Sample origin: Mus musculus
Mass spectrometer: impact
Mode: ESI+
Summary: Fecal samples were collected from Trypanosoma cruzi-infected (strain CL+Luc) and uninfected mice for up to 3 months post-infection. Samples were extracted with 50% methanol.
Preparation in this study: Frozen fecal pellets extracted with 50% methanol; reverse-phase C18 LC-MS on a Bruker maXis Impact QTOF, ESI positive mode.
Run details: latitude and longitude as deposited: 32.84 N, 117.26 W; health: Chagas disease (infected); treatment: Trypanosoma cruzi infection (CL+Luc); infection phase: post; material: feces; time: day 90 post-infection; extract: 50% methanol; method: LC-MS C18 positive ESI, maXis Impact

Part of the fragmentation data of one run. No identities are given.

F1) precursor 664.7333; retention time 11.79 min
m/z: 226.955 438.291 645.183 380.249 496.336 467.308 621.413 554.377 525.351 563.365 117.096 409.270 447.291 175.137 133.089 496.832 431.281 554.878 417.265 402.257 625.377 99.086 576.386 424.275 475.300 489.327 612.914 645.681
I(rel): 100 96 93 87 73 71 70 69 68 68 66 61 59 56 53 53 53 53 53 51 51 48 46 45 45 45 44 43

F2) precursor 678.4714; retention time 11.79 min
m/z: 496.331 676.964 438.292 525.352 554.372 175.138 431.283 607.396 117.096 447.294 665.429 583.392 409.271 518.340 402.258 505.331 489.319 313.199 467.305 497.321 233.176 669.405 133.089 467.809 636.400 409.773 438.795
I(rel): 100 89 70 69 69 62 61 59 55 55 50 49 44 44 43 40 36 35 35 35 35 34 33 33 33 33 33

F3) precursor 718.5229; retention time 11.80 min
m/z: 447.294 505.334 438.289 117.096 621.419 679.460 175.137 389.252 467.310 496.333 563.377 409.269 525.353 380.249 186.128 157.126 99.085 554.375 714.979 313.200 467.815 525.857 371.243 715.227 233.179 409.770 331.212 115.080
I(rel): 100 90 83 79 77 74 72 70 70 68 65 64 53 52 45 36 35 35 33 32 31 30 28 28 28 27 27 25

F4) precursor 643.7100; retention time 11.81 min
m/z: 641.433 641.690 133.089 496.329 504.333 482.318 117.096 640.913 417.259 453.300 640.412 89.065 569.379 511.335 439.281 446.282 496.829 533.341 424.273 438.289 483.309 642.182 402.257 641.930 497.326 363.200 598.906 380.246
I(rel): 100 100 75 67 64 61 58 52 50 49 49 48 47 44 43 42 42 41 40 39 38 38 38 38 37 35 35 34

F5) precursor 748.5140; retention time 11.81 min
m/z: 725.834 725.499 726.171 726.504 745.179 726.841 745.514 744.840 727.167 745.854 746.183 744.504 746.518
I(rel): 100 87 70 34 21 17 15 15 6 5 3 2 2

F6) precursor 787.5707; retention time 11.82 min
m/z: 117.095 186.128 175.136 737.503 99.085 446.291 533.349 725.491 679.466 505.335 447.295 496.336 409.270 740.179 591.891 482.313 233.177 496.838 359.229 637.415 738.514 504.332 115.079 621.416 389.257 431.280 446.787 753.490
I(rel): 100 83 66 62 55 54 53 52 52 51 51 50 48 48 47 46 46 45 43 42 41 39 39 38 38 37 37 36

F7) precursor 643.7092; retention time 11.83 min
m/z: 641.929 640.919 641.419 640.407 641.678 409.266 439.296 133.091 569.382 562.366 446.287 525.349 511.341 496.336 99.085 87.049 380.246 417.268 424.275 395.259 512.332 409.771 555.366 547.366 453.792 621.411 175.139 467.311
I(rel): 100 95 87 74 74 64 64 63 60 60 59 58 55 54 52 52 50 50 49 47 46 45 45 44 43 42 42 41

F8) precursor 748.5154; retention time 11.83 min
m/z: 725.499 725.833 726.169 726.504 745.184 745.516 744.845 726.839 745.847 727.168 746.175 744.494 746.512 117.097
I(rel): 100 95 71 33 25 22 19 13 10 9 5 3 2 2

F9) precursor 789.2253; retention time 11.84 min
m/z: 417.269 117.096 438.288 740.510 725.502 504.323 446.289 467.311 737.502 725.830 175.136 679.461 389.257 740.175 533.354 562.374 447.297 504.833 505.338 467.814 475.312 738.510 521.323 460.305 591.392 740.850 431.287 621.417
I(rel): 100 94 92 90 89 88 87 85 83 81 78 77 73 73 71 71 71 69 67 64 63 63 63 60 59 59 57 57

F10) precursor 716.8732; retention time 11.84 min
m/z: 714.728 714.979 714.479 117.096 496.331 715.229 409.270 467.311 438.289 505.333 447.292 175.136 389.253 621.417 380.248 563.375 679.456 233.178 496.833 467.814 409.773 525.352 554.375 99.085 351.226 438.792 313.201 157.107
I(rel): 100 88 86 85 71 64 61 59 57 56 56 55 49 43 43 39 37 36 34 33 30 27 27 26 24 22 19 19

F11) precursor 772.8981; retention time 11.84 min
m/z: 725.499 725.835 726.168 505.339 117.096 175.138 453.298 496.328 424.276 438.295 511.341 563.381 726.508 395.255 709.469 679.462 467.811 99.087 737.504 467.310 361.224 157.124 525.354 540.362 409.267 767.511 447.289 593.385
I(rel): 100 99 83 53 52 48 44 43 42 40 39 38 37 37 37 35 31 30 30 28 28 27 27 27 26 26 26 26

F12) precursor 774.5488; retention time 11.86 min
m/z: 725.835 725.497 726.167 511.334 117.095 175.137 482.315 438.290 540.359 453.296 424.273 767.517 505.339 496.330 467.309 726.502 737.503 409.273 511.836 482.820 709.466 679.462 389.250 563.380 554.376 395.254 525.352 447.289
I(rel): 100 81 54 46 40 39 39 38 38 38 37 36 36 34 33 33 32 32 30 29 29 28 27 27 26 25 25 24

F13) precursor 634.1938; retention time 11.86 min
m/z: 226.955 631.413 158.970 525.353 548.355 438.289 489.329 447.293 504.328 632.403 117.094 540.355 424.271 519.338 518.346 432.285 511.336 490.312 381.241 630.663 468.300 526.356 576.383 431.285 540.870 554.368 607.397 388.249
I(rel): 100 65 48 45 40 39 36 35 34 33 31 30 28 27 27 27 26 26 24 24 24 24 24 24 24 24 23 22

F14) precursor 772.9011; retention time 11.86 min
m/z: 725.834 725.497 726.169 117.096 175.137 482.317 233.180 726.503 467.310 511.338 99.084 419.265 409.270 496.331 505.337 453.296 438.292 569.378 679.466 447.296 709.472 540.354 621.417 424.275 554.375 518.345 563.376 453.797
I(rel): 100 97 71 68 55 51 45 43 41 41 40 38 36 36 36 35 35 34 34 33 32 31 31 30 29 29 28 28

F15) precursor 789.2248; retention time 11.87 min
m/z: 725.837 438.291 562.372 380.251 504.325 496.329 417.265 467.314 726.164 525.351 117.096 563.372 679.458 409.267 737.509 446.289 505.335 475.306 533.345 447.293 621.417 725.501 388.241 753.503 175.136 157.127 115.080 233.178
I(rel): 100 91 80 75 75 74 73 73 72 71 69 68 68 67 65 65 62 61 57 54 53 52 50 48 46 45 44 43

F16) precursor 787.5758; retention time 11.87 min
m/z: 117.096 446.289 417.266 533.846 99.086 725.838 186.128 175.135 405.247 525.349 563.378 467.315 740.512 621.417 533.345 388.246 157.125 475.310 438.293 447.296 504.331 463.289 409.771 496.330 620.405 380.253 409.266 725.500
I(rel): 100 79 67 67 66 65 63 62 61 61 59 59 58 55 55 54 51 51 49 49 48 48 47 46 46 44 43 43

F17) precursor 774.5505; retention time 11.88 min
m/z: 725.835 725.500 117.096 726.169 467.309 438.290 482.316 409.270 540.358 186.128 453.295 380.251 511.339 737.497 424.276 505.338 621.417 175.138 477.304 598.403 726.509 767.514 389.255 496.834 395.256 467.815 563.379 496.331
I(rel): 100 84 61 59 48 47 46 46 43 41 41 39 38 36 35 33 33 33 32 31 30 30 30 30 29 29 28 27

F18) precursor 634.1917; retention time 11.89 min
m/z: 226.955 467.311 417.263 489.323 505.336 158.969 504.324 351.228 631.407 447.294 583.388 576.379 438.283 562.371 90.981 511.337 115.080 388.245 547.362 395.269 548.360 613.406 554.370 526.353 117.095 446.286 554.874 533.345
I(rel): 100 80 60 59 58 55 55 55 55 54 53 52 50 48 47 46 40 40 40 39 37 36 36 36 35 35 35 35

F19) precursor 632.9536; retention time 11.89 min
m/z: 631.412 226.955 158.969 467.311 438.286 519.336 117.094 554.366 467.816 630.680 630.919 489.821 447.290 90.981 417.264 583.389 555.366 482.320 613.404 533.352 577.375 439.282 496.834 591.393 380.248 630.425
I(rel): 100 68 62 54 51 51 46 44 42 41 41 40 40 39 39 38 36 35 34 33 30 30 29 28 28 28

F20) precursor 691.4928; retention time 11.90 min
m/z: 689.457 689.207 689.710 688.954 526.342 175.137 117.096 678.456 226.957 555.365 688.714 519.330 431.287 599.388 584.391 439.282 483.322 157.128 511.333 540.351 563.363 512.324 446.793 367.229 99.086 417.269 656.181 461.290
I(rel): 100 100 75 53 48 47 39 38 37 37 36 34 33 32 32 31 30 29 29 26 26 25 25 25 25 25 24 24

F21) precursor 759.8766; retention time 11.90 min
m/z: 740.175 740.510 496.332 438.290 621.418 117.094 175.136 467.313 402.261 409.269 737.501 563.384 431.288 489.327 740.850 389.253 741.180 233.179 505.338 554.373 679.459 433.282 518.342 547.357 373.241 115.081 525.851 157.124
I(rel): 100 94 86 70 69 68 67 65 61 61 60 59 56 56 53 51 50 48 48 48 48 48 47 47 47 46 46 45

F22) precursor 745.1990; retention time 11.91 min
m/z: 725.833 725.500 726.169 726.505 741.508 409.272 438.291 467.313 389.257 737.500 726.838 380.247 447.295 467.815 117.096 679.457 496.330 525.856 505.336 621.424 87.049 563.378 438.789 741.838 496.835 525.354 351.226 741.179
I(rel): 100 90 56 20 14 13 12 11 10 10 10 10 10 10 10 10 9 8 7 7 7 7 6 6 6 6 6 6

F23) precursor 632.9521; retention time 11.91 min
m/z: 226.954 631.405 409.275 496.333 432.270 467.307 525.340 424.271 583.385 438.788 519.334 117.092 525.859 562.366 612.416 438.291 505.333 554.875 554.385 584.397 373.745 439.278 453.293 99.086 108.091 482.310 377.225 496.830
I(rel): 100 89 73 67 65 63 62 59 57 56 56 53 52 51 48 47 46 45 44 44 43 43 42 42 39 37 37 37

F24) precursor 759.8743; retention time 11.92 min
m/z: 467.309 438.289 431.284 489.322 117.096 496.330 679.461 460.301 402.262 380.249 525.354 505.330 737.501 621.416 433.279 740.509 740.171 186.128 438.790 467.813 375.236 518.341 489.821 157.126 491.316 563.374 409.268 373.245
I(rel): 100 89 79 78 74 70 64 63 62 57 57 54 54 53 53 53 52 51 49 49 49 49 49 49 49 49 48 45

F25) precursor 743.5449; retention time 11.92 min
m/z: 740.510 740.175 740.843 725.833 725.498 741.178 726.170 737.502 741.516 409.269 447.295 438.293 621.421 525.356 505.334 496.332 467.312 117.095 389.252 186.127 726.503 679.463 233.179 563.375 740.254 525.853 175.136 467.816
I(rel): 100 57 55 34 33 31 19 11 9 9 9 8 8 7 7 7 7 7 6 6 6 6 5 5 5 5 5 5

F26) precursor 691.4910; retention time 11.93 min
m/z: 689.468 689.214 117.096 388.241 226.954 526.344 504.331 689.712 461.289 446.288 409.268 447.287 562.371 519.332 688.957 133.089 620.416 367.222 468.296 628.415 600.398 233.175 606.399 439.282 410.259 511.340 678.208 621.403
I(rel): 100 98 68 60 59 57 50 49 45 44 42 41 40 39 37 36 36 35 35 35 34 34 33 33 33 32 32 31

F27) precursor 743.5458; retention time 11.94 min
m/z: 740.509 740.176 725.498 740.846 725.834 741.175 726.172 496.334 467.313 438.291 563.378 447.293 117.096 741.511 409.270 505.336 737.500 679.461 525.354 467.813 621.418 726.502 496.832 409.773 525.859 380.252 741.852 389.252
I(rel): 100 73 69 53 49 31 29 20 19 16 15 15 15 15 14 14 14 13 12 12 11 11 10 10 10 9 9 9

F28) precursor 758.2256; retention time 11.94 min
m/z: 431.281 467.309 460.302 175.136 117.096 496.334 679.460 737.501 489.324 375.241 621.417 157.128 409.271 665.446 505.338 723.485 525.354 447.294 438.290 389.253 518.348 380.247 433.278 491.318 409.773 496.832 549.365 554.372
I(rel): 100 89 85 84 84 83 67 67 66 62 60 58 57 56 55 54 52 51 51 50 49 48 46 45 44 44 43 43

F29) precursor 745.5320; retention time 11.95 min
m/z: 725.833 725.499 726.167 438.289 467.312 726.503 447.294 496.331 737.503 554.372 409.267 525.354 467.812 679.462 621.419 389.252 380.250 505.334 186.129 117.095 438.791 175.138 409.773 583.395 496.835 563.381 525.859 726.834
I(rel): 100 83 57 32 29 28 24 24 23 22 19 19 18 17 16 15 14 14 13 13 12 12 12 12 11 11 11 10

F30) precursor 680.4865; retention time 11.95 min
m/z: 678.205 678.452 677.953 677.407 677.459 678.707 678.961 677.707 157.127 677.216 577.370 519.336 562.369 606.401 175.141 667.200 667.447 403.264 233.179 133.089 461.289 511.330 490.321 429.284 555.364 410.257 526.349 482.318
I(rel): 100 75 66 60 50 39 35 32 29 27 26 26 22 22 22 21 21 21 20 20 19 19 19 19 19 19 19 18

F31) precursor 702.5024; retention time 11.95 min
m/z: 682.208 133.091 554.372 226.954 496.318 175.137 505.341 698.949 99.086 373.242 381.240 681.955 446.289 402.259 117.091 410.266 447.290 511.340 699.462 598.403 679.467 592.383 87.051 699.968 548.359 585.377 407.230 700.209
I(rel): 100 88 86 73 70 70 70 66 58 58 56 55 54 51 50 49 49 48 48 47 46 45 45 44 44 44 43 43

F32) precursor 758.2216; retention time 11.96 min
m/z: 117.096 467.312 402.262 489.319 438.292 460.305 518.342 737.500 409.271 460.808 723.490 380.250 99.085 175.137 431.284 433.282 447.294 491.319 186.127 525.356 679.459 576.387 563.381 496.331 233.177 621.423 505.328 547.368
I(rel): 100 85 84 83 79 78 70 69 67 66 64 64 62 62 61 57 55 54 50 50 50 49 47 46 45 45 44 44

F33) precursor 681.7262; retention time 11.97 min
m/z: 678.199 678.700 446.284 133.090 497.317 453.296 584.383 439.282 468.302 504.327 678.463 431.278 511.336 679.447 233.180 519.336 467.310 461.799 410.258 417.269 447.289 577.373 533.353 547.359 151.089 405.249 598.402 540.350
I(rel): 100 99 90 82 77 75 75 74 74 68 68 65 64 64 61 58 55 54 53 53 53 52 50 49 49 48 48 48

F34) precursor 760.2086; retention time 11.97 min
m/z: 438.290 431.283 489.326 409.269 460.304 467.312 525.353 117.096 518.347 447.295 737.497 389.253 496.333 489.822 433.280 679.457 175.137 467.813 402.260 496.832 723.490 547.359 380.246 505.337 186.128 491.318 518.849 554.374
I(rel): 100 80 77 77 76 73 73 69 68 68 67 65 61 59 59 57 55 53 53 51 50 47 47 45 45 44 43 41

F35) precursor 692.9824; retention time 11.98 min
m/z: 117.096 175.136 424.276 482.315 367.225 475.306 381.239 691.453 133.090 417.262 548.362 496.333 621.412 505.332 447.295 490.313 446.286 497.324 511.337 439.280 233.177 526.849 453.293 525.350 540.362 584.380 144.082 409.770
I(rel): 100 99 84 80 78 77 75 75 74 71 71 70 69 65 65 65 64 62 62 61 60 60 58 57 56 56 55 55

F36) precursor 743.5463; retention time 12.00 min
m/z: 740.504 467.310 737.504 496.332 438.290 505.336 409.269 679.461 447.294 563.382 389.252 117.096 725.499 740.175 380.249 621.420 525.353 175.137 725.837 740.841 554.374 438.792 496.836 554.876 157.109 726.166 740.249 409.773
I(rel): 100 90 85 82 72 68 65 65 65 65 63 62 59 56 55 53 51 51 49 44 40 38 37 37 34 34 32 32

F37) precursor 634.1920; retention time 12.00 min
m/z: 438.290 226.955 467.312 461.293 631.404 632.416 447.290 525.348 583.392 496.330 554.371 519.326 409.270 489.317 548.359 609.384 548.852 177.116 380.251 439.284 577.377 525.857 438.794 403.256 151.089 467.811 547.367 563.377
I(rel): 100 94 82 72 71 62 57 57 57 54 53 50 50 49 47 46 45 43 41 40 40 40 39 39 39 39 37 37

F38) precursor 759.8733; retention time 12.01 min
m/z: 460.306 467.311 489.323 518.346 402.262 496.333 117.095 438.291 431.282 447.293 547.363 460.803 433.280 409.270 621.420 380.249 489.829 491.319 175.137 375.238 389.253 737.497 99.086 505.336 186.128 665.446 679.464 438.792
I(rel): 100 96 85 80 77 77 74 73 70 68 66 66 64 63 63 62 61 59 57 55 55 54 54 50 50 49 47 47

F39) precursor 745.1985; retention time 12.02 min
m/z: 438.292 409.272 467.312 496.334 447.298 505.337 525.356 389.255 737.504 380.250 679.465 496.836 467.814 554.377 621.420 563.382 186.129 175.137 725.838 725.500 438.794 117.096 409.774 554.878 726.174 525.859 738.508 583.392
I(rel): 100 90 78 78 73 65 59 57 54 54 54 52 50 49 48 47 46 44 43 40 38 36 34 30 29 29 28 28

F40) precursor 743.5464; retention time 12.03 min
m/z: 467.311 447.295 496.334 438.293 525.355 737.506 679.467 389.255 117.096 621.422 409.272 505.337 563.379 175.138 380.250 554.376 186.129 438.795 496.837 740.510 740.250 467.814 738.510 157.128 380.753 725.503 554.878 313.205
I(rel): 100 86 86 85 82 81 76 71 67 66 63 61 59 56 53 53 47 47 43 43 39 37 35 35 34 33 31 31

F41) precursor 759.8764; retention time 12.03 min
m/z: 460.305 438.293 431.285 117.097 518.347 467.315 489.324 547.367 175.138 525.356 737.506 621.422 723.491 409.275 447.302 496.333 433.282 389.253 402.264 679.467 460.808 549.361 186.126 505.338 233.179 607.406 373.239 563.381
I(rel): 100 93 88 84 83 80 79 79 76 76 75 75 72 71 71 66 64 58 58 57 55 54 54 51 49 49 48 47

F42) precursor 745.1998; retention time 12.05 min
m/z: 438.292 467.314 409.272 496.337 447.297 525.357 679.467 380.251 737.509 621.424 117.096 505.340 563.379 554.375 467.816 389.256 496.836 438.795 409.775 175.139 186.130 738.512 583.400 525.856 554.879 157.126 351.231 233.179
I(rel): 100 96 79 78 71 68 68 66 65 61 56 54 54 51 50 50 43 41 40 40 39 36 34 32 30 29 28 27

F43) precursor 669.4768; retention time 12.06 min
m/z: 666.463 666.214 666.711 665.959 667.203 666.955 226.957 667.440 475.309 117.098 175.137 504.332 667.700 438.294 115.081 133.090 467.317 555.359 577.381 548.363 410.264 540.356 389.253 388.250 526.347 562.373 613.421 496.331
I(rel): 100 67 58 56 54 36 34 28 26 26 25 23 22 21 19 17 17 17 16 16 15 15 15 15 15 14 14 13

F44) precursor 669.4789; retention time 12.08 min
m/z: 666.458 666.208 665.952 666.706 226.955 117.096 667.440 667.204 666.957 175.138 504.328 555.361 563.376 613.414 446.287 233.176 133.091 453.301 621.411 468.299 637.413 410.260 496.331 439.286 591.392 569.377 432.277 391.231
I(rel): 100 87 50 38 33 33 31 28 26 23 22 22 22 21 21 21 20 19 19 19 18 18 17 17 17 16 16 16

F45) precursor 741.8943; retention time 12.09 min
m/z: 467.311 438.290 496.332 737.504 447.294 380.248 409.269 679.461 525.353 505.335 389.252 117.096 621.418 554.373 467.814 563.379 496.832 583.393 438.790 175.137 738.505 525.855 409.771 351.228 740.243 680.464 186.128 554.876
I(rel): 100 90 77 77 76 71 71 70 64 54 52 51 51 46 45 45 40 38 37 37 36 33 33 30 30 29 29 27

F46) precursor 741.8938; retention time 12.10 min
m/z: 438.290 467.311 409.270 447.294 496.333 525.352 679.459 737.503 505.335 621.418 117.096 380.248 389.253 554.373 467.812 496.835 563.379 438.790 175.136 583.394 525.855 409.773 186.129 738.506 351.228 740.246 313.202 233.177
I(rel): 100 99 89 83 83 77 73 69 68 64 62 61 55 54 53 53 51 48 45 44 39 37 34 34 34 33 33 30

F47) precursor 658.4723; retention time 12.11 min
m/z: 656.188 656.440 655.943 656.689 117.096 175.135 569.381 482.318 409.271 438.289 447.294 554.878 226.954 504.327 389.252 467.304 419.264 453.290 497.317 525.355 525.847 555.372 424.274 627.416 496.334 409.765 583.387 158.968
I(rel): 100 76 58 43 42 28 27 27 26 24 24 24 23 23 23 22 22 21 20 20 20 20 19 19 19 18 18 18

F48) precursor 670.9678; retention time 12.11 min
m/z: 669.432 475.304 447.286 117.096 438.290 533.352 667.451 431.280 424.271 511.336 497.326 505.330 468.307 446.293 461.293 133.089 563.368 504.325 540.356 569.373 496.331 467.308 395.254 620.417 99.086 591.388 518.346 175.139
I(rel): 100 82 65 60 60 57 49 48 46 46 44 44 44 43 42 42 42 42 41 41 40 40 39 38 38 38 38 38

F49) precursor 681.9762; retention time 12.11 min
m/z: 117.096 438.288 175.137 679.459 409.267 489.330 393.212 496.329 133.091 469.293 467.302 438.789 402.263 621.407 625.388 570.374 614.397 680.457 533.348 87.049 563.369 431.280 670.453 505.330 525.354 389.249 313.205 489.820
I(rel): 100 89 87 82 74 67 67 65 64 61 60 59 56 55 54 54 54 53 53 52 52 51 51 50 48 48 47 47

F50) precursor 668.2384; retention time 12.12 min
m/z: 666.207 666.456 666.709 665.955 467.314 175.138 540.359 117.096 380.248 438.290 496.333 563.370 133.090 482.319 402.259 226.953 409.269 525.351 460.304 417.270 439.280 620.407 519.331 648.935 511.335 504.327 158.968 576.388
I(rel): 100 84 57 53 28 26 26 26 25 25 25 23 22 22 22 21 21 21 21 20 20 19 19 19 18 17 17 17

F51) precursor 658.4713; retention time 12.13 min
m/z: 656.440 655.940 438.293 117.095 511.339 482.319 467.311 656.196 395.256 424.272 409.266 621.419 591.400 570.373 460.302 410.262 576.389 453.298 175.137 554.370 446.286 496.337 216.928 489.319 525.357 583.396 555.366 453.803
I(rel): 100 61 59 56 56 55 51 51 48 47 47 40 40 40 39 39 39 39 38 37 37 36 36 35 35 34 34 33
